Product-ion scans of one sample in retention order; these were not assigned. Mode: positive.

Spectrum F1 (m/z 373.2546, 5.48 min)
BEGIN PEAKS
- m/z 93.0712: 3
- m/z 109.0630: 5
- m/z 119.0874: 3
- m/z 143.0866: 4
- m/z 171.1045: 4
- m/z 181.0501: 4
- m/z 187.1309: 3
- m/z 211.2053: 3
- m/z 254.2441: 3
- m/z 261.1292: 4
- m/z 263.2292: 3
- m/z 268.2642: 100
- m/z 269.2659: 30
- m/z 270.2656: 4
- m/z 353.2320: 4
- m/z 371.2764: 4
- m/z 371.3245: 26
- m/z 373.2562: 46
END PEAKS

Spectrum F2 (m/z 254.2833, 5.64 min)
BEGIN PEAKS
- m/z 95.0798: 10
- m/z 96.0886: 11
- m/z 97.0693: 14
- m/z 97.1022: 11
- m/z 107.0851: 15
- m/z 127.1147: 10
- m/z 135.0853: 16
- m/z 135.1223: 10
- m/z 141.1314: 10
- m/z 151.1110: 11
- m/z 157.1493: 11
- m/z 172.0953: 17
- m/z 184.0449: 9
- m/z 190.1385: 11
- m/z 237.1117: 12
- m/z 237.1837: 13
- m/z 238.1878: 12
- m/z 254.2840: 100
END PEAKS

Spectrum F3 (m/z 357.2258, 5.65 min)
BEGIN PEAKS
- m/z 101.0642: 52
- m/z 115.0752: 53
- m/z 137.1348: 88
- m/z 151.1126: 59
- m/z 157.0870: 52
- m/z 164.0393: 60
- m/z 169.1015: 55
- m/z 191.0827: 58
- m/z 196.1365: 53
- m/z 213.0982: 49
- m/z 226.1399: 51
- m/z 247.1352: 58
- m/z 268.1859: 65
- m/z 273.1343: 49
- m/z 274.1703: 52
- m/z 296.0835: 54
- m/z 355.2479: 100
- m/z 357.2249: 92
END PEAKS

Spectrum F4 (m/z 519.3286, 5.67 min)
BEGIN PEAKS
- m/z 104.1062: 15
- m/z 137.1356: 8
- m/z 149.0960: 8
- m/z 157.1219: 9
- m/z 159.0792: 14
- m/z 161.1028: 9
- m/z 184.0727: 39
- m/z 249.1597: 9
- m/z 263.2021: 9
- m/z 313.1744: 11
- m/z 331.1854: 8
- m/z 439.3197: 9
- m/z 483.3018: 8
- m/z 501.3259: 14
- m/z 503.3000: 10
- m/z 517.3109: 47
- m/z 517.3835: 9
- m/z 519.3258: 100
END PEAKS

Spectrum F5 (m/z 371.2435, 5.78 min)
BEGIN PEAKS
- m/z 93.0720: 44
- m/z 95.0861: 26
- m/z 95.1031: 25
- m/z 97.0654: 27
- m/z 97.0987: 41
- m/z 121.0974: 32
- m/z 125.0936: 71
- m/z 127.1087: 38
- m/z 135.1168: 39
- m/z 194.1675: 31
- m/z 200.1100: 25
- m/z 213.1161: 26
- m/z 274.1341: 26
- m/z 343.1879: 32
- m/z 351.2524: 41
- m/z 351.2859: 37
- m/z 369.2524: 42
- m/z 371.2449: 100
END PEAKS

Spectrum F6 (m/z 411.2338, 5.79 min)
BEGIN PEAKS
- m/z 109.0983: 10
- m/z 121.0672: 10
- m/z 152.1334: 9
- m/z 157.0965: 10
- m/z 184.0746: 16
- m/z 187.1514: 17
- m/z 201.1449: 21
- m/z 206.1335: 11
- m/z 211.0931: 18
- m/z 240.1349: 11
- m/z 259.1508: 11
- m/z 377.2763: 11
- m/z 379.2443: 11
- m/z 391.3259: 11
- m/z 393.2638: 11
- m/z 409.2348: 13
- m/z 409.2446: 10
- m/z 411.2334: 100
END PEAKS

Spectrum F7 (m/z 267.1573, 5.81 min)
BEGIN PEAKS
- m/z 95.0859: 8
- m/z 97.0674: 7
- m/z 113.1300: 8
- m/z 121.1065: 6
- m/z 135.0805: 7
- m/z 155.1074: 8
- m/z 172.1006: 7
- m/z 185.1167: 9
- m/z 186.1127: 8
- m/z 211.1240: 7
- m/z 223.1453: 8
- m/z 225.1842: 7
- m/z 232.1797: 7
- m/z 249.1466: 13
- m/z 249.1811: 11
- m/z 251.1580: 7
- m/z 251.2009: 11
- m/z 267.1567: 100
END PEAKS

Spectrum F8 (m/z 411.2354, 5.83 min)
BEGIN PEAKS
- m/z 111.1217: 6
- m/z 114.0885: 6
- m/z 125.0966: 11
- m/z 135.0807: 7
- m/z 166.1082: 5
- m/z 169.0601: 5
- m/z 169.0874: 4
- m/z 171.1031: 5
- m/z 207.1766: 5
- m/z 211.0929: 4
- m/z 257.1958: 5
- m/z 279.2098: 8
- m/z 333.2036: 4
- m/z 379.2817: 5
- m/z 393.2574: 6
- m/z 409.2286: 8
- m/z 409.6896: 4
- m/z 411.2348: 100
END PEAKS

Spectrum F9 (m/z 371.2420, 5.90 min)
BEGIN PEAKS
- m/z 93.0686: 8
- m/z 114.0915: 7
- m/z 125.0990: 13
- m/z 129.0767: 9
- m/z 144.1109: 9
- m/z 155.1058: 8
- m/z 167.1038: 8
- m/z 187.1494: 9
- m/z 198.1405: 10
- m/z 276.2314: 7
- m/z 277.2193: 10
- m/z 295.2273: 15
- m/z 327.2499: 8
- m/z 333.2434: 7
- m/z 352.2178: 9
- m/z 359.2067: 7
- m/z 369.2474: 9
- m/z 371.2420: 100
END PEAKS

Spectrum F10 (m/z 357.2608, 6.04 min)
BEGIN PEAKS
- m/z 93.0706: 12
- m/z 107.0851: 13
- m/z 109.1024: 23
- m/z 111.0819: 13
- m/z 121.1023: 10
- m/z 135.1159: 10
- m/z 175.0839: 13
- m/z 207.1393: 11
- m/z 264.2484: 10
- m/z 281.1298: 10
- m/z 321.2464: 15
- m/z 323.3023: 11
- m/z 332.1996: 14
- m/z 337.2724: 12
- m/z 339.2507: 11
- m/z 340.2788: 12
- m/z 355.2819: 25
- m/z 357.2613: 100
END PEAKS

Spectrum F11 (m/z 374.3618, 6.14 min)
BEGIN PEAKS
- m/z 109.0675: 7
- m/z 115.0411: 7
- m/z 125.1032: 9
- m/z 187.0589: 8
- m/z 193.0802: 7
- m/z 195.0437: 8
- m/z 239.0885: 9
- m/z 268.2975: 52
- m/z 269.3018: 10
- m/z 295.2407: 8
- m/z 306.6783: 7
- m/z 312.3302: 15
- m/z 335.1607: 11
- m/z 351.2000: 8
- m/z 354.2640: 7
- m/z 369.2189: 8
- m/z 372.3477: 8
- m/z 374.3607: 100
END PEAKS

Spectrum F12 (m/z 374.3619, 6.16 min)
BEGIN PEAKS
- m/z 97.0673: 13
- m/z 105.0723: 12
- m/z 127.1091: 11
- m/z 143.1066: 14
- m/z 153.1255: 11
- m/z 159.1192: 12
- m/z 193.1630: 15
- m/z 214.0922: 12
- m/z 255.1656: 12
- m/z 263.1471: 12
- m/z 268.2998: 91
- m/z 269.3051: 30
- m/z 273.0750: 13
- m/z 317.2222: 19
- m/z 321.2858: 20
- m/z 339.2547: 11
- m/z 354.2055: 12
- m/z 374.3621: 100
END PEAKS

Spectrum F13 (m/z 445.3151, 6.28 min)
BEGIN PEAKS
- m/z 123.1167: 14
- m/z 138.1386: 9
- m/z 146.0938: 9
- m/z 159.0867: 9
- m/z 160.1190: 8
- m/z 163.0697: 9
- m/z 164.1183: 8
- m/z 231.1026: 8
- m/z 265.1765: 8
- m/z 298.2472: 9
- m/z 315.1827: 9
- m/z 337.2695: 10
- m/z 401.1696: 12
- m/z 409.2552: 11
- m/z 409.3460: 11
- m/z 427.2779: 11
- m/z 443.3386: 13
- m/z 445.3127: 100
END PEAKS

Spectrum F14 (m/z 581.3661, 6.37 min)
BEGIN PEAKS
- m/z 99.0424: 7
- m/z 119.0847: 10
- m/z 127.1147: 8
- m/z 147.1227: 8
- m/z 189.1365: 8
- m/z 216.1743: 8
- m/z 239.2406: 11
- m/z 240.2427: 11
- m/z 253.1418: 10
- m/z 543.3640: 9
- m/z 561.3849: 7
- m/z 563.3706: 9
- m/z 578.3405: 13
- m/z 578.4093: 9
- m/z 579.1413: 10
- m/z 579.3405: 10
- m/z 579.3777: 8
- m/z 581.3663: 100
END PEAKS

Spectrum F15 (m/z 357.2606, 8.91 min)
BEGIN PEAKS
- m/z 89.0585: 4
- m/z 95.0877: 4
- m/z 135.1178: 7
- m/z 143.1057: 3
- m/z 214.2526: 4
- m/z 215.1819: 3
- m/z 224.0910: 3
- m/z 253.0554: 3
- m/z 258.1439: 6
- m/z 303.2972: 3
- m/z 321.3220: 3
- m/z 338.3514: 3
- m/z 340.1713: 3
- m/z 340.3473: 4
- m/z 355.1983: 3
- m/z 355.2357: 5
- m/z 355.2814: 24
- m/z 357.2625: 100
END PEAKS

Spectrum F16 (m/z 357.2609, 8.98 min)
BEGIN PEAKS
- m/z 85.1035: 5
- m/z 107.0688: 4
- m/z 114.0901: 5
- m/z 209.1186: 4
- m/z 225.0473: 4
- m/z 233.0351: 3
- m/z 245.0647: 6
- m/z 245.8933: 3
- m/z 256.1356: 4
- m/z 282.2213: 5
- m/z 302.6848: 4
- m/z 321.3043: 3
- m/z 338.3446: 4
- m/z 339.2114: 4
- m/z 341.2355: 4
- m/z 342.2682: 4
- m/z 355.2808: 16
- m/z 357.2625: 100
END PEAKS

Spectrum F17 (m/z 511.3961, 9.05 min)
BEGIN PEAKS
- m/z 97.1027: 3
- m/z 104.9746: 3
- m/z 134.1052: 3
- m/z 136.1226: 4
- m/z 157.1046: 5
- m/z 211.1323: 6
- m/z 267.1564: 5
- m/z 268.1079: 3
- m/z 293.2208: 3
- m/z 437.2432: 3
- m/z 449.1794: 3
- m/z 469.3653: 5
- m/z 471.3850: 4
- m/z 474.3563: 4
- m/z 502.8375: 3
- m/z 509.3671: 4
- m/z 509.8540: 6
- m/z 511.3960: 100
END PEAKS

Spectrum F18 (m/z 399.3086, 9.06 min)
BEGIN PEAKS
- m/z 109.0990: 11
- m/z 163.0734: 7
- m/z 168.0460: 6
- m/z 172.0929: 6
- m/z 175.1586: 6
- m/z 199.0713: 5
- m/z 209.0639: 6
- m/z 232.0134: 6
- m/z 253.1408: 6
- m/z 257.2184: 9
- m/z 299.1590: 8
- m/z 379.3498: 5
- m/z 381.3233: 6
- m/z 397.2766: 9
- m/z 397.3262: 10
- m/z 397.3420: 8
- m/z 397.3798: 15
- m/z 399.3097: 100
END PEAKS

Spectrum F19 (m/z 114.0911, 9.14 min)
BEGIN PEAKS
- m/z 113.0720: 11
- m/z 113.1047: 11
- m/z 114.0905: 100
- m/z 114.1124: 13
- m/z 114.1409: 4
END PEAKS

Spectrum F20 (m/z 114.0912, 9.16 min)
BEGIN PEAKS
- m/z 92.4999: 7
- m/z 114.0914: 100
END PEAKS

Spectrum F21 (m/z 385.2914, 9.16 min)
BEGIN PEAKS
- m/z 156.1391: 11
- m/z 170.0516: 13
- m/z 215.0271: 7
- m/z 219.1277: 7
- m/z 226.0771: 10
- m/z 226.1160: 9
- m/z 233.2260: 8
- m/z 292.1524: 8
- m/z 345.2238: 8
- m/z 354.1271: 8
- m/z 365.1923: 8
- m/z 383.1340: 7
- m/z 383.1940: 8
- m/z 383.2220: 9
- m/z 383.2752: 14
- m/z 383.3113: 8
- m/z 383.3398: 7
- m/z 385.2933: 100
END PEAKS

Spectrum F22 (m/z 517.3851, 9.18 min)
BEGIN PEAKS
- m/z 167.1400: 13
- m/z 174.1043: 13
- m/z 233.1151: 62
- m/z 234.1178: 13
- m/z 235.1326: 18
- m/z 236.1280: 15
- m/z 259.1309: 14
- m/z 298.1466: 14
- m/z 342.3342: 17
- m/z 373.3103: 14
- m/z 397.1760: 14
- m/z 405.2155: 14
- m/z 467.3206: 15
- m/z 514.3777: 14
- m/z 515.3608: 25
- m/z 515.3968: 42
- m/z 515.4600: 13
- m/z 517.3906: 100
END PEAKS

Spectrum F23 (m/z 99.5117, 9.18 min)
BEGIN PEAKS
- m/z 99.0538: 85
- m/z 99.0756: 100
- m/z 99.0914: 87
- m/z 99.5094: 79
END PEAKS

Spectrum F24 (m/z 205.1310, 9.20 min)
BEGIN PEAKS
- m/z 87.0401: 18
- m/z 88.0744: 23
- m/z 101.0623: 33
- m/z 130.0882: 30
- m/z 143.9656: 16
- m/z 144.1087: 23
- m/z 145.1032: 21
- m/z 146.0891: 14
- m/z 148.0952: 17
- m/z 158.0830: 14
- m/z 160.0864: 18
- m/z 164.1185: 15
- m/z 165.1107: 19
- m/z 166.1008: 19
- m/z 178.1181: 44
- m/z 187.0999: 13
- m/z 189.1286: 14
- m/z 205.1317: 100
END PEAKS

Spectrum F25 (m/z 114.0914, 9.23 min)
BEGIN PEAKS
- m/z 96.0847: 12
- m/z 114.0915: 100
END PEAKS

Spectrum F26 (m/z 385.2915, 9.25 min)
BEGIN PEAKS
- m/z 102.0640: 8
- m/z 141.1243: 7
- m/z 153.1331: 8
- m/z 159.1194: 9
- m/z 169.1196: 7
- m/z 227.1606: 6
- m/z 245.1049: 6
- m/z 253.1786: 7
- m/z 261.1163: 7
- m/z 311.2317: 6
- m/z 321.1400: 8
- m/z 339.1927: 6
- m/z 367.3345: 6
- m/z 383.2734: 16
- m/z 383.3073: 17
- m/z 383.3614: 6
- m/z 383.4339: 6
- m/z 385.2928: 100
END PEAKS

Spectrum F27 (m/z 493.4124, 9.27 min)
BEGIN PEAKS
- m/z 98.9841: 100
- m/z 113.1309: 27
- m/z 117.0005: 9
- m/z 149.1421: 10
- m/z 189.0191: 10
- m/z 201.1745: 11
- m/z 205.0845: 9
- m/z 211.1098: 14
- m/z 213.0901: 11
- m/z 228.1294: 9
- m/z 233.0888: 8
- m/z 251.1078: 11
- m/z 298.1568: 12
- m/z 323.2319: 15
- m/z 345.2240: 8
- m/z 435.3578: 16
- m/z 451.3687: 9
- m/z 457.3449: 25
END PEAKS

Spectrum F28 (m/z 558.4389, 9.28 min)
BEGIN PEAKS
- m/z 80.9500: 2
- m/z 98.9855: 15
- m/z 111.0841: 3
- m/z 113.1309: 7
- m/z 121.1044: 3
- m/z 122.0973: 3
- m/z 123.0917: 17
- m/z 124.0874: 100
- m/z 125.0859: 11
- m/z 126.0744: 4
- m/z 126.1013: 10
- m/z 195.1772: 2
- m/z 211.1106: 7
- m/z 243.1667: 2
- m/z 256.2340: 2
- m/z 323.2378: 6
- m/z 457.3392: 5
- m/z 458.3477: 3
END PEAKS

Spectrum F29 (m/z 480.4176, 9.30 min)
BEGIN PEAKS
- m/z 83.0600: 4
- m/z 98.9843: 100
- m/z 100.9880: 4
- m/z 113.1341: 19
- m/z 116.9941: 4
- m/z 143.0106: 5
- m/z 145.0601: 3
- m/z 150.0929: 3
- m/z 151.1127: 3
- m/z 191.1021: 3
- m/z 211.1098: 22
- m/z 251.1142: 3
- m/z 283.2508: 3
- m/z 323.2342: 15
- m/z 324.2390: 8
- m/z 435.3616: 9
- m/z 436.3616: 8
- m/z 478.3918: 3
END PEAKS

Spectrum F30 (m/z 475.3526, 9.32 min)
BEGIN PEAKS
- m/z 98.9847: 38
- m/z 120.9645: 53
- m/z 133.1057: 29
- m/z 143.1105: 49
- m/z 144.0753: 42
- m/z 192.1066: 39
- m/z 200.8618: 37
- m/z 233.0932: 66
- m/z 234.0924: 32
- m/z 246.0897: 35
- m/z 249.1021: 29
- m/z 251.1395: 41
- m/z 379.7489: 30
- m/z 389.2369: 33
- m/z 457.3361: 90
- m/z 458.3475: 53
- m/z 473.3297: 100
- m/z 473.8415: 33
END PEAKS

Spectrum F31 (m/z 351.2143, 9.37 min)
BEGIN PEAKS
- m/z 98.9847: 6
- m/z 110.1059: 5
- m/z 133.0875: 6
- m/z 157.1472: 8
- m/z 195.1387: 5
- m/z 226.8076: 5
- m/z 229.2151: 5
- m/z 230.2215: 7
- m/z 273.1876: 5
- m/z 284.1084: 6
- m/z 291.1720: 5
- m/z 291.2398: 5
- m/z 312.1098: 5
- m/z 334.2141: 5
- m/z 335.2817: 7
- m/z 336.2811: 5
- m/z 349.1997: 20
- m/z 351.2148: 100
END PEAKS

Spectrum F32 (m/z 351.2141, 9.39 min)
BEGIN PEAKS
- m/z 89.0623: 8
- m/z 98.9866: 8
- m/z 123.1146: 7
- m/z 151.0933: 7
- m/z 172.0983: 7
- m/z 191.0775: 8
- m/z 195.1247: 8
- m/z 205.1047: 7
- m/z 217.0788: 7
- m/z 218.0935: 6
- m/z 281.0537: 8
- m/z 283.0536: 6
- m/z 333.1643: 6
- m/z 333.3095: 12
- m/z 335.2788: 7
- m/z 349.2003: 52
- m/z 349.2661: 11
- m/z 351.2147: 100
END PEAKS

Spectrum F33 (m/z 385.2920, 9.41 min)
BEGIN PEAKS
- m/z 80.9519: 8
- m/z 123.9344: 5
- m/z 141.1151: 6
- m/z 190.0457: 7
- m/z 217.0799: 5
- m/z 220.1181: 6
- m/z 245.0680: 7
- m/z 246.1491: 6
- m/z 249.1054: 7
- m/z 302.1491: 5
- m/z 325.1789: 8
- m/z 327.6896: 7
- m/z 339.3471: 7
- m/z 383.2870: 5
- m/z 383.3176: 11
- m/z 383.3567: 7
- m/z 383.4459: 8
- m/z 385.2915: 100
END PEAKS

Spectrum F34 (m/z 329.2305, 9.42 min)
BEGIN PEAKS
- m/z 111.1157: 12
- m/z 126.0615: 14
- m/z 127.1105: 16
- m/z 135.0810: 15
- m/z 165.0648: 11
- m/z 170.0882: 17
- m/z 172.0983: 15
- m/z 189.0822: 15
- m/z 193.0171: 14
- m/z 239.1475: 13
- m/z 255.2075: 11
- m/z 270.1597: 11
- m/z 276.1924: 14
- m/z 283.1507: 15
- m/z 295.1933: 11
- m/z 295.2329: 12
- m/z 311.2216: 14
- m/z 329.2307: 100
END PEAKS

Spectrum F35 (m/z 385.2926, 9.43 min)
BEGIN PEAKS
- m/z 112.9802: 6
- m/z 117.0910: 6
- m/z 153.0645: 6
- m/z 153.1038: 7
- m/z 170.9943: 6
- m/z 186.1088: 6
- m/z 215.1237: 5
- m/z 233.1870: 6
- m/z 247.9239: 5
- m/z 300.1654: 8
- m/z 344.0878: 5
- m/z 363.2126: 5
- m/z 368.2807: 6
- m/z 383.1957: 6
- m/z 383.2360: 11
- m/z 383.2672: 22
- m/z 383.3156: 9
- m/z 385.2945: 100
END PEAKS

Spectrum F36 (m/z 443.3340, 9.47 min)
BEGIN PEAKS
- m/z 149.0210: 9
- m/z 189.1178: 9
- m/z 215.1267: 9
- m/z 251.1460: 8
- m/z 257.0752: 8
- m/z 265.1381: 10
- m/z 297.2175: 9
- m/z 302.1388: 8
- m/z 309.2748: 9
- m/z 321.1228: 9
- m/z 359.2303: 11
- m/z 373.1956: 11
- m/z 373.2264: 9
- m/z 441.1827: 12
- m/z 441.2354: 9
- m/z 441.3206: 8
- m/z 441.3515: 12
- m/z 443.3330: 100
END PEAKS

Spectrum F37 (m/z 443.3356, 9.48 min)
BEGIN PEAKS
- m/z 95.0838: 7
- m/z 106.0673: 9
- m/z 161.1346: 10
- m/z 188.0884: 8
- m/z 189.1095: 8
- m/z 250.1230: 8
- m/z 267.1586: 8
- m/z 271.0917: 8
- m/z 276.1263: 8
- m/z 286.2198: 7
- m/z 307.1492: 7
- m/z 331.1969: 9
- m/z 333.8469: 8
- m/z 441.1906: 8
- m/z 441.3200: 13
- m/z 441.3596: 10
- m/z 441.3916: 12
- m/z 443.3343: 100
END PEAKS

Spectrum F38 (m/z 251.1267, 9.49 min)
BEGIN PEAKS
- m/z 98.9827: 9
- m/z 167.1247: 7
- m/z 168.0693: 14
- m/z 171.1217: 17
- m/z 176.8009: 7
- m/z 189.1287: 23
- m/z 191.1133: 13
- m/z 192.1177: 21
- m/z 192.1508: 24
- m/z 204.1407: 6
- m/z 205.1360: 17
- m/z 226.0416: 5
- m/z 235.1156: 18
- m/z 251.1272: 100
END PEAKS

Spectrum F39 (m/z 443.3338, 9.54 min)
BEGIN PEAKS
- m/z 82.9441: 7
- m/z 83.0854: 8
- m/z 93.0708: 5
- m/z 110.1058: 5
- m/z 172.0957: 6
- m/z 174.0494: 6
- m/z 202.1007: 5
- m/z 217.0818: 5
- m/z 244.2222: 7
- m/z 267.1456: 6
- m/z 399.2552: 5
- m/z 429.0968: 6
- m/z 440.4088: 6
- m/z 440.7635: 8
- m/z 441.1804: 6
- m/z 441.2589: 5
- m/z 441.3217: 8
- m/z 443.3350: 100
END PEAKS

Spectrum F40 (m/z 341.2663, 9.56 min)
BEGIN PEAKS
- m/z 80.9501: 18
- m/z 107.9656: 16
- m/z 129.0996: 12
- m/z 142.0969: 20
- m/z 162.9085: 14
- m/z 183.0917: 17
- m/z 186.1142: 12
- m/z 204.9567: 12
- m/z 230.1188: 12
- m/z 241.0419: 12
- m/z 271.1180: 17
- m/z 274.8855: 22
- m/z 282.0912: 12
- m/z 316.0344: 12
- m/z 320.2078: 14
- m/z 325.2004: 15
- m/z 339.1896: 12
- m/z 341.2667: 100
END PEAKS

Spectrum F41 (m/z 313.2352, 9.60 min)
BEGIN PEAKS
- m/z 101.0643: 5
- m/z 117.9573: 4
- m/z 125.0367: 5
- m/z 141.1245: 3
- m/z 161.1346: 4
- m/z 173.1064: 4
- m/z 181.1171: 3
- m/z 213.1164: 3
- m/z 225.1219: 6
- m/z 228.1356: 5
- m/z 254.0970: 3
- m/z 268.1407: 4
- m/z 268.2970: 3
- m/z 294.2224: 4
- m/z 311.2109: 5
- m/z 311.2644: 5
- m/z 311.3091: 3
- m/z 313.2358: 100
END PEAKS

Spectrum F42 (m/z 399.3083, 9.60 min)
BEGIN PEAKS
- m/z 172.0982: 7
- m/z 190.9016: 3
- m/z 191.0775: 3
- m/z 199.0037: 3
- m/z 199.0720: 3
- m/z 216.1424: 3
- m/z 225.0085: 3
- m/z 273.1018: 3
- m/z 299.1656: 3
- m/z 309.1662: 3
- m/z 315.1654: 3
- m/z 329.2351: 3
- m/z 351.1783: 3
- m/z 382.1468: 3
- m/z 383.3448: 3
- m/z 397.1749: 4
- m/z 397.2851: 4
- m/z 399.3087: 100
END PEAKS

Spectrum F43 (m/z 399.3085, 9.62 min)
BEGIN PEAKS
- m/z 167.0784: 3
- m/z 199.0738: 2
- m/z 205.1644: 4
- m/z 213.0583: 3
- m/z 254.0983: 5
- m/z 273.0919: 3
- m/z 299.1646: 4
- m/z 300.8199: 2
- m/z 329.2423: 3
- m/z 332.1924: 3
- m/z 349.2065: 3
- m/z 369.1508: 3
- m/z 380.3133: 3
- m/z 381.3102: 4
- m/z 396.6970: 2
- m/z 397.2307: 3
- m/z 397.2853: 6
- m/z 399.3104: 100
END PEAKS

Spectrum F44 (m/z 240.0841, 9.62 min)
BEGIN PEAKS
- m/z 87.0429: 22
- m/z 90.9805: 10
- m/z 99.0479: 25
- m/z 109.0984: 20
- m/z 158.0809: 12
- m/z 172.0985: 66
- m/z 173.1011: 14
- m/z 181.0819: 21
- m/z 182.0869: 15
- m/z 185.1309: 20
- m/z 186.2145: 4
- m/z 191.0775: 17
- m/z 197.1124: 9
- m/z 199.0991: 19
- m/z 221.1130: 23
- m/z 240.0842: 100
END PEAKS

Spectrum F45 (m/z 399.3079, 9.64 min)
BEGIN PEAKS
- m/z 99.0796: 2
- m/z 101.0963: 4
- m/z 111.1156: 2
- m/z 132.9933: 2
- m/z 172.9861: 2
- m/z 196.1172: 3
- m/z 227.8174: 3
- m/z 254.1012: 3
- m/z 265.1379: 3
- m/z 286.8187: 3
- m/z 331.2039: 3
- m/z 337.1530: 3
- m/z 366.2383: 3
- m/z 397.1643: 3
- m/z 397.2079: 2
- m/z 397.2970: 4
- m/z 397.3731: 2
- m/z 399.3079: 100
END PEAKS

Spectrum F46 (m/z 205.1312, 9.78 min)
BEGIN PEAKS
- m/z 101.0594: 42
- m/z 119.9783: 9
- m/z 122.0976: 24
- m/z 123.0948: 29
- m/z 124.0871: 30
- m/z 130.0847: 44
- m/z 144.0986: 19
- m/z 145.0841: 28
- m/z 148.0952: 20
- m/z 163.0938: 18
- m/z 165.0852: 32
- m/z 165.9599: 28
- m/z 166.1034: 17
- m/z 178.1198: 15
- m/z 186.1142: 13
- m/z 189.1122: 14
- m/z 190.1333: 14
- m/z 205.1314: 100
END PEAKS

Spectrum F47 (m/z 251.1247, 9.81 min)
BEGIN PEAKS
- m/z 101.0564: 18
- m/z 125.0879: 19
- m/z 130.0863: 19
- m/z 149.1082: 16
- m/z 172.0998: 18
- m/z 184.0614: 12
- m/z 194.1289: 20
- m/z 204.1719: 14
- m/z 224.1625: 10
- m/z 233.1171: 21
- m/z 233.1626: 12
- m/z 247.7861: 9
- m/z 251.1271: 100
END PEAKS

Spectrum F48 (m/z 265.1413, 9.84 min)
BEGIN PEAKS
- m/z 151.0322: 17
- m/z 165.1168: 31
- m/z 169.0915: 23
- m/z 177.1130: 16
- m/z 178.1198: 9
- m/z 198.0794: 6
- m/z 205.1076: 14
- m/z 207.0940: 13
- m/z 207.1208: 16
- m/z 209.1044: 14
- m/z 209.1475: 13
- m/z 217.9849: 11
- m/z 238.9538: 14
- m/z 247.1388: 19
- m/z 249.1400: 22
- m/z 251.1396: 12
- m/z 263.1232: 15
- m/z 265.1407: 100
END PEAKS

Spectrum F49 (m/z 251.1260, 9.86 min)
BEGIN PEAKS
- m/z 90.9730: 22
- m/z 91.9846: 29
- m/z 126.1017: 24
- m/z 136.0694: 26
- m/z 160.1117: 21
- m/z 165.1134: 26
- m/z 172.0827: 21
- m/z 175.1054: 14
- m/z 189.1287: 21
- m/z 191.1298: 23
- m/z 204.9852: 25
- m/z 210.0830: 32
- m/z 219.1076: 24
- m/z 223.0567: 27
- m/z 251.1260: 100
END PEAKS

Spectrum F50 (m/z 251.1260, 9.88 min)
BEGIN PEAKS
- m/z 124.0495: 26
- m/z 137.9823: 26
- m/z 173.1379: 23
- m/z 175.1096: 35
- m/z 183.0030: 38
- m/z 184.9526: 3
- m/z 185.0824: 17
- m/z 185.9163: 9
- m/z 187.1762: 13
- m/z 191.1243: 29
- m/z 195.0886: 26
- m/z 208.0650: 16
- m/z 208.1425: 27
- m/z 237.0952: 25
- m/z 249.2058: 17
- m/z 251.1264: 100
END PEAKS

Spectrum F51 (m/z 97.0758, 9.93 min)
BEGIN PEAKS
- m/z 96.0399: 27
- m/z 97.0760: 100
END PEAKS

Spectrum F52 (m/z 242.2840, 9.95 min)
BEGIN PEAKS
- m/z 90.9738: 6
- m/z 92.9824: 7
- m/z 99.0459: 5
- m/z 100.0774: 6
- m/z 106.9535: 6
- m/z 112.0837: 5
- m/z 129.0972: 6
- m/z 142.1615: 7
- m/z 143.1033: 5
- m/z 169.0835: 7
- m/z 173.0931: 7
- m/z 184.0720: 5
- m/z 184.2131: 6
- m/z 186.2223: 11
- m/z 199.2224: 6
- m/z 203.1163: 5
- m/z 211.1328: 5
- m/z 242.2849: 100
END PEAKS

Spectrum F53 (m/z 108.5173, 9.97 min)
BEGIN PEAKS
- m/z 81.9386: 10
- m/z 86.0044: 10
- m/z 87.0038: 38
- m/z 89.0050: 12
- m/z 89.0565: 13
- m/z 91.9787: 11
- m/z 92.1237: 6
- m/z 96.0077: 12
- m/z 97.9902: 10
- m/z 98.0126: 100
- m/z 99.0131: 15
- m/z 100.0177: 17
- m/z 100.0415: 5
END PEAKS

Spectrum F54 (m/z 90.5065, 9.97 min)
BEGIN PEAKS
- m/z 74.9741: 12
- m/z 78.0002: 20
- m/z 78.9714: 10
- m/z 79.0005: 36
- m/z 79.0184: 73
- m/z 82.9929: 14
- m/z 83.9961: 16
- m/z 87.0031: 92
- m/z 88.0044: 82
- m/z 88.0231: 100
- m/z 89.0041: 15
END PEAKS

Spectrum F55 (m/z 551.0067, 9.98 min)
BEGIN PEAKS
- m/z 95.0101: 46
- m/z 115.9615: 44
- m/z 117.9568: 44
- m/z 133.9687: 43
- m/z 227.9222: 49
- m/z 234.8867: 35
- m/z 237.1254: 40
- m/z 245.1609: 40
- m/z 247.9286: 51
- m/z 292.2103: 37
- m/z 299.9283: 39
- m/z 526.9926: 100
- m/z 527.4966: 94
- m/z 527.9884: 89
- m/z 536.9991: 45
- m/z 537.9918: 46
- m/z 539.5037: 67
- m/z 541.3049: 35
END PEAKS

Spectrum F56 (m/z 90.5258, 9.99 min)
BEGIN PEAKS
- m/z 77.9985: 17
- m/z 79.0002: 15
- m/z 79.0177: 100
- m/z 79.0491: 6
- m/z 79.9941: 10
- m/z 81.9367: 16
- m/z 82.9947: 14
- m/z 87.0034: 73
- m/z 88.0036: 48
- m/z 88.0220: 81
- m/z 88.0463: 9
- m/z 88.9252: 9
- m/z 89.0041: 25
END PEAKS

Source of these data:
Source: Homo sapiens
Mass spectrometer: maXis
Material: house floor surface swab
Title: Amazon urbanization skin and environmental samples
Tags: Amazon, skin, environment, urbanization
Accession: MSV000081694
